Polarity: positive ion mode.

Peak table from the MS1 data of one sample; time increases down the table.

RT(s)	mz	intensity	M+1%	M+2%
1048	567.573	4.0e1	-	-
1048	549.517	3.5e1	-	-
1048	560.516	4.3e1	-	-
1048	586.535	3.8e1	-	-
1048	675.661	3.5e1	-	-
1048	512.517	3.3e1	-	-
1048	659.622	2.9e1	-	-
1048	523.498	2.8e1	-	-
1048	703.699	2.6e1	-	-
1048	547.504	2.5e1	-	-
1048	585.499	2.3e1	-	-
1048	492.452	1.9e1	-	-
1048	559.507	1.8e1	-	-
1048	507.465	1.3e1	-	-
1048	493.451	1.1e1	-	-
1049	574.530	4.8e1	-	-
1049	603.558	4.3e1	-	-
1049	522.499	4.2e1	-	-
1049	605.582	4.0e1	-	-
1049	455.317	2.4e1	-	-
1049	598.634	2.3e1	-	-
1049	359.241	1.3e1	-	-
1049	672.644	4.5e1	-	-
1049	661.644	3.8e1	-	-
1049	700.678	3.2e1	-	-
1049	728.722	3.2e1	-	-
1049	555.567	3.2e1	-	-
1049	584.611	3.1e1	-	-
1049	689.681	2.8e1	-	-
1049	615.567	2.5e1	-	-
1049	545.467	2.2e1	-	-
1049	471.334	2.0e1	-	-
1049	741.887	1.4e1	-	-
1049	257.139	1.3e1	-	-
1050	690.678	5.1e1	-	-
1050	536.522	5.0e1	-	-
1050	672.645	4.3e1	-	-
1050	656.607	4.0e1	-	-
1050	413.275	3.8e1	-	-
1050	556.576	3.1e1	-	-
1050	146.981	2.9e1	-	-
1050	720.729	2.9e1	-	-
1050	1023.655	2.3e1	-	-
1050	482.474	1.9e1	-	-
1050	705.818	1.4e1	-	-
1050	362.929	4.5e1	-	-
1050	215.127	3.8e1	-	-
1050	663.666	3.6e1	-	-
1050	546.501	3.3e1	-	-
1050	598.526	3.1e1	-	-
1050	724.683	2.1e1	-	-
1050	462.850	1.3e1	-	-
1050	722.917	1.0e1	-	-
1051	640.594	3.7e1	-	-
1051	677.673	3.5e1	-	-
1051	508.483	3.1e1	-	-
1051	572.524	3.0e1	-	-
1051	571.608	1.9e1	-	-
1051	399.315	1.9e1	-	-
1051	593.579	5.1e1	-	-
1051	563.522	4.4e1	-	-
1051	619.599	4.4e1	-	-
1051	614.563	4.1e1	-	-
1051	651.651	3.8e1	-	-
1051	560.525	3.4e1	-	-
1051	684.645	2.6e1	-	-
1051	717.703	2.3e1	-	-
1051	527.532	2.3e1	-	-
1051	513.514	1.6e1	-	-
1051	343.989	1.1e1	-	-
1052	644.612	5.1e1	60	-
1052	628.583	4.3e1	-	-
1052	577.538	4.3e1	-	-
1052	679.704	2.8e1	-	-
1052	528.547	2.2e1	-	-
1052	530.461	1.8e1	-	-
1052	766.731	1.6e1	-	-
1052	470.478	1.3e1	-	-
1052	713.688	1.2e1	-	-
1052	149.933	1.0e1	-	-
1052	690.689	4.8e1	-	-
1052	595.601	4.8e1	-	-
1052	633.611	4.3e1	-	-
1052	665.674	4.1e1	-	-
1052	575.529	3.4e1	-	-
1052	693.707	2.8e1	-	-
1052	557.462	2.1e1	-	-
1052	494.473	2.0e1	-	-
1052	533.478	2.0e1	-	-
1052	722.425	1.9e1	-	-
1052	393.302	1.6e1	-	-
1052	355.280	1.6e1	-	-
1052	729.730	1.3e1	-	-
1053	469.922	4.5e1	-	-
1053	565.545	4.3e1	-	-
1053	581.585	3.9e1	-	-
1053	718.724	3.4e1	-	-
1053	563.531	3.4e1	-	-
1053	642.594	3.3e1	-	-
1053	573.515	2.9e1	-	-
